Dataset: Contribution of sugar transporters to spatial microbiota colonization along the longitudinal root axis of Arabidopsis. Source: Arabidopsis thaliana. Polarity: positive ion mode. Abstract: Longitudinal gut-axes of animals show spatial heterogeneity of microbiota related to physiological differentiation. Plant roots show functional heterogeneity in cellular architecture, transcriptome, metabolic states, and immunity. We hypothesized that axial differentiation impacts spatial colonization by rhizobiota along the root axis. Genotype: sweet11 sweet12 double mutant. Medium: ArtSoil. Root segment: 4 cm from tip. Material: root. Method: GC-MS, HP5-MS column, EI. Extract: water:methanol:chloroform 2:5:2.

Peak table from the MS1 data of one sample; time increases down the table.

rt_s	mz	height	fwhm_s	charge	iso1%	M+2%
750	357.0	1.7e3	2	1	24	-
750	355.0	6.0e3	2	-	-	-
750	356.0	2.6e3	2	-	-	-
750	245.1	5.5e3	2	1	24	23
750	231.1	2.4e3	2	-	-	-
750	400.9	1.9e3	2	1	43	-
758	307.1	2.6e3	2	1	34	15
758	217.1	6.7e3	2	-	-	-
758	275.0	1.6e3	1	-	-	-
759	245.0	2.7e3	4	-	-	-
759	146.0	1.6e3	2	-	-	-
760	74.1	7.8e3	2	-	-	-
760	258.1	5.7e3	2	-	-	-
760	215.1	3.6e3	2	-	-	-
760	203.0	2.6e3	2	-	-	-
760	216.0	2.3e3	2	-	-	-
760	102.0	2.1e3	2	-	-	-
760	144.0	1.7e3	2	-	-	-
760	84.0	1.5e3	2	-	-	-
760	160.0	1.5e3	2	-	-	-
760	363.1	1.4e3	2	1	27	-
760	125.0	1.3e3	1	-	-	-
760	218.1	1.0e4	2	1	26	13
760	100.0	8.4e3	2	-	-	-
760	202.1	8.0e3	1	-	-	-
760	133.0	7.3e3	2	-	-	-
760	159.0	5.6e3	1	-	-	-
760	189.0	4.8e3	2	-	-	-
760	213.1	4.7e3	2	-	-	-
760	115.0	4.0e3	2	-	-	-
760	190.1	3.6e3	2	-	-	-
760	118.0	3.3e3	2	-	-	-
760	114.1	2.9e3	1	-	-	-
760	348.1	2.8e3	2	-	-	-
760	204.1	2.7e3	2	-	-	-
760	243.0	2.6e3	2	-	-	-
760	129.0	2.2e3	4	-	-	-
760	259.1	2.2e3	2	-	-	-
760	172.0	2.1e3	1	-	-	-
760	101.0	1.8e3	3	-	-	-
760	316.0	1.6e3	2	1	31	21
760	214.0	1.5e3	2	-	-	-
760	119.0	1.4e3	3	-	-	-
760	349.1	1.3e3	2	-	-	-
760	103.0	5.2e3	6	-	-	-
760	72.0	3.2e3	3	-	-	-
760	333.1	3.1e3	2	-	-	-
760	128.0	2.5e3	2	-	-	-
760	221.0	1.8e3	5	-	-	-
760	246.0	1.7e3	3	-	-	-
760	408.1	1.7e3	2	1	42	22
760	335.1	1.6e3	2	-	-	-
760	174.0	1.6e3	2	-	-	-
760	336.1	1.3e3	2	1	29	-
760	98.0	1.3e3	3	-	-	-
761	305.1	2.5e3	2	1	24	-
761	169.0	1.8e3	1	-	-	-
761	271.0	3.4e3	1	1	28	26
761	307.1	1.8e3	2	-	-	-
761	451.0	2.2e3	2	1	48	23
765	174.1	4.4e3	2	1	22	-
766	146.0	1.7e3	2	-	-	-
767	197.1	2.3e3	2	-	-	-
767	155.0	1.7e3	2	-	-	-
767	212.0	1.3e3	2	-	-	-
768	71.1	5.0e3	2	-	-	-
768	85.0	4.3e3	2	-	-	-
768	99.0	1.8e3	3	-	-	-
769	189.0	5.5e3	2	1	24	-
769	160.0	2.4e3	2	-	-	-
769	277.1	2.4e3	2	1	29	-
769	233.1	1.7e3	2	-	-	-
770	205.1	2.8e3	2	-	-	-
770	169.1	2.1e3	2	-	-	-
770	191.0	2.1e3	3	-	-	-
770	303.0	1.9e3	2	1	28	27
770	187.0	2.0e3	2	-	-	-
770	416.1	1.3e3	1	-	-	-
770	204.0	2.8e3	3	-	-	-
771	140.0	1.3e3	2	-	-	-
772	155.1	1.0e4	2	-	-	-
772	84.0	4.3e3	2	-	-	-
772	158.0	3.1e3	2	-	-	-
772	229.1	2.6e3	2	-	-	-
772	139.0	1.6e3	2	-	-	-
772	258.0	1.4e3	2	-	-	-
772	157.0	3.7e3	2	-	-	-
772	83.0	3.5e3	2	-	-	-
772	90.0	3.1e3	2	-	-	-
772	113.0	1.8e3	2	-	-	-
772	230.0	1.6e3	2	-	-	-
772	243.1	2.3e3	2	-	-	-
772	220.0	1.8e3	2	-	-	-
774	166.0	3.2e3	2	-	-	-
774	181.0	2.1e3	2	-	-	-
774	116.0	3.7e3	2	-	-	-
774	224.0	1.8e3	2	-	-	-
774	128.1	4.3e3	2	-	-	-
774	255.0	1.6e3	2	-	-	-
774	98.0	1.3e3	2	-	-	-
774	109.0	1.7e3	2	-	-	-
774	85.0	3.1e3	2	-	-	-
774	279.1	2.0e3	2	-	-	-
774	232.1	1.9e3	2	-	-	-
774	99.0	1.6e3	4	-	-	-
774	110.0	1.5e3	3	-	-	-
775	165.0	2.5e3	2	-	-	-
775	145.0	2.3e3	2	-	-	-
775	203.0	1.6e3	2	-	-	-
775	129.0	4.4e3	2	-	-	-
775	261.1	2.1e3	2	1	28	-
775	205.0	1.6e3	2	-	-	-
775	306.1	1.5e3	1	-	-	-
775	221.1	6.0e3	2	1	22	11
775	275.1	3.6e3	2	1	30	-
777	143.0	1.5e3	3	-	-	-
778	231.1	3.0e3	2	-	-	-
778	82.1	2.4e3	2	-	-	-
778	180.1	2.4e3	2	-	-	-
778	81.0	2.1e3	2	-	-	-
778	160.0	7.8e3	2	-	-	-
778	321.1	4.1e3	2	1	34	16
778	137.1	2.8e3	2	-	-	-
778	111.1	2.6e3	2	-	-	-
778	179.1	2.5e3	2	-	-	-
778	96.0	2.3e3	3	-	-	-
778	161.0	2.3e3	2	-	-	-
778	138.1	1.6e3	2	-	-	-
778	258.0	1.5e3	2	-	-	-
778	84.1	1.0e4	2	-	-	-
778	156.1	8.1e3	2	1	19	13
778	277.1	6.2e3	2	1	23	17
778	189.0	4.9e3	2	1	23	-
778	83.1	3.8e3	2	-	-	-
778	123.1	3.5e3	2	-	-	-
778	230.0	2.5e3	2	-	-	-
778	109.0	1.7e3	2	-	-	-
778	151.0	1.5e3	3	-	-	-
778	125.0	1.4e3	2	-	-	-
778	95.0	1.4e3	2	-	-	-
778	102.0	2.4e3	2	-	-	-
778	362.2	2.0e3	2	1	35	25
778	305.1	1.5e3	2	-	-	-
778	245.0	1.8e3	2	-	-	-
779	232.0	1.6e3	2	-	-	-
779	204.0	1.5e3	3	-	-	-
779	345.1	3.9e3	1	1	32	18
779	255.0	3.2e3	2	-	-	-
779	257.0	1.5e3	3	-	-	-
780	259.0	1.9e3	3	-	-	-
780	319.1	1.8e3	2	-	-	-
781	307.1	1.9e3	2	1	34	-
781	114.1	3.6e3	2	-	-	-
781	86.0	2.3e3	3	-	-	-
781	267.0	1.4e3	2	-	-	-
781	113.0	4.8e3	2	-	-	-
782	101.0	2.4e3	2	-	-	-
782	191.1	8.4e3	2	1	20	14
782	103.0	5.7e3	2	1	15	-
782	116.0	2.0e3	4	-	-	-
782	81.0	1.5e3	2	-	-	-
782	129.0	7.1e3	2	-	-	-
782	189.0	6.4e3	1	1	23	-
782	133.0	4.7e3	2	-	-	-
782	117.0	3.7e3	2	-	-	-
782	143.0	3.4e3	2	-	-	-
782	243.1	2.8e3	3	-	-	-
782	161.0	2.2e3	2	1	16	-
782	155.0	2.0e3	2	-	-	-
782	142.0	1.8e3	2	-	-	-
782	171.0	1.8e3	2	-	-	-
782	245.0	1.3e3	2	-	-	-
782	244.0	1.3e3	3	-	-	-
783	260.1	4.7e3	2	1	26	10
784	70.0	3.1e3	2	-	-	-
784	242.2	7.5e3	2	-	-	-
784	157.0	1.8e3	4	-	-	-
784	208.0	1.5e3	3	-	-	-
784	281.0	4.3e3	2	1	23	21
784	296.0	1.8e3	1	-	-	-
785	207.0	6.9e3	2	-	-	-
785	295.1	4.5e3	2	-	-	-
785	369.1	2.6e3	2	1	32	18
785	340.9	2.4e3	1	1	32	-
785	297.0	1.3e3	1	-	-	-
785	156.0	1.7e3	3	-	-	-
788	197.1	3.5e3	6	1	19	-
788	212.1	1.6e3	2	-	-	-
791	416.2	1.4e3	2	-	-	-
792	430.2	1.4e3	1	-	-	-
793	299.0	1.8e3	2	1	32	-
795	81.0	1.9e3	3	-	-	-
795	344.1	1.3e3	2	-	-	-
795	305.1	4.3e3	2	-	-	-
795	132.0	2.7e3	3	-	-	-
795	158.0	2.6e3	2	-	-	-
795	211.0	1.5e3	2	-	-	-
795	215.0	1.4e3	3	-	-	-
795	304.1	1.4e3	2	-	-	-
795	407.1	1.3e3	2	1	34	-
